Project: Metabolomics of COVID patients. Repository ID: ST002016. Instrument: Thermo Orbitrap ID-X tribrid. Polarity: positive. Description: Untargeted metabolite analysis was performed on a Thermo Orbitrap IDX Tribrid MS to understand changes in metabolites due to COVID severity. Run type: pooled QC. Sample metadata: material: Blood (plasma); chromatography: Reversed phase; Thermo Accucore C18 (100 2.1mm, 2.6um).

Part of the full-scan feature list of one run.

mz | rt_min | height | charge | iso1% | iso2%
396.3108 | 10.31 | 3.6e5 | 1 | 27 | -
282.2793 | 10.31 | 3.3e5 | - | - | -
263.0562 | 10.31 | 2.0e5 | - | - | -
167.0856 | 10.31 | 1.9e5 | - | - | -
84.0446 | 10.31 | 1.8e5 | - | - | -
183.1376 | 10.31 | 1.5e5 | - | - | -
84.9599 | 10.32 | 1.0e6 | - | - | -
372.3107 | 10.32 | 9.4e5 | 1 | 22 | -
209.1538 | 10.32 | 8.5e5 | 1 | 15 | -
237.0794 | 10.32 | 6.1e5 | - | - | -
179.1067 | 10.32 | 3.4e5 | - | - | -
311.1854 | 10.32 | 3.1e5 | - | - | -
330.3369 | 10.32 | 2.3e5 | - | - | -
269.1747 | 10.32 | 1.8e5 | - | - | -
277.0720 | 10.33 | 2.7e5 | - | - | -
223.1693 | 10.33 | 2.6e5 | - | - | -
332.1891 | 10.33 | 2.1e5 | - | - | -
286.3106 | 10.33 | 2.0e5 | - | - | -
315.2644 | 10.33 | 1.9e5 | - | - | -
398.3265 | 10.35 | 9.7e5 | 1 | 24 | -
360.3625 | 10.35 | 6.5e5 | 1 | 22 | -
295.1905 | 10.35 | 3.7e5 | - | - | -
432.3108 | 10.35 | 2.1e5 | - | - | -
185.1536 | 10.35 | 1.9e5 | - | - | -
416.3369 | 10.35 | 1.8e5 | - | - | -
402.3578 | 10.35 | 1.6e5 | - | - | -
450.3213 | 10.35 | 1.5e5 | - | - | -
424.3421 | 10.36 | 1.6e6 | 1 | 27 | -
111.0806 | 10.36 | 2.5e5 | - | - | -
284.3314 | 10.37 | 9.8e5 | 1 | 18 | -
171.1381 | 10.37 | 9.4e5 | 1 | 10 | -
277.2011 | 10.37 | 3.7e5 | - | - | -
246.1523 | 10.37 | 3.0e5 | - | - | -
132.0445 | 10.37 | 1.8e5 | - | - | -
397.2009 | 10.37 | 1.8e5 | - | - | -
297.1334 | 10.37 | 1.7e5 | - | - | -
432.2381 | 10.38 | 1.7e6 | 1 | 22 | -
119.0857 | 10.38 | 1.1e6 | - | - | -
135.0806 | 10.38 | 4.5e5 | - | - | -
545.2859 | 10.38 | 3.5e5 | 1 | 25 | -
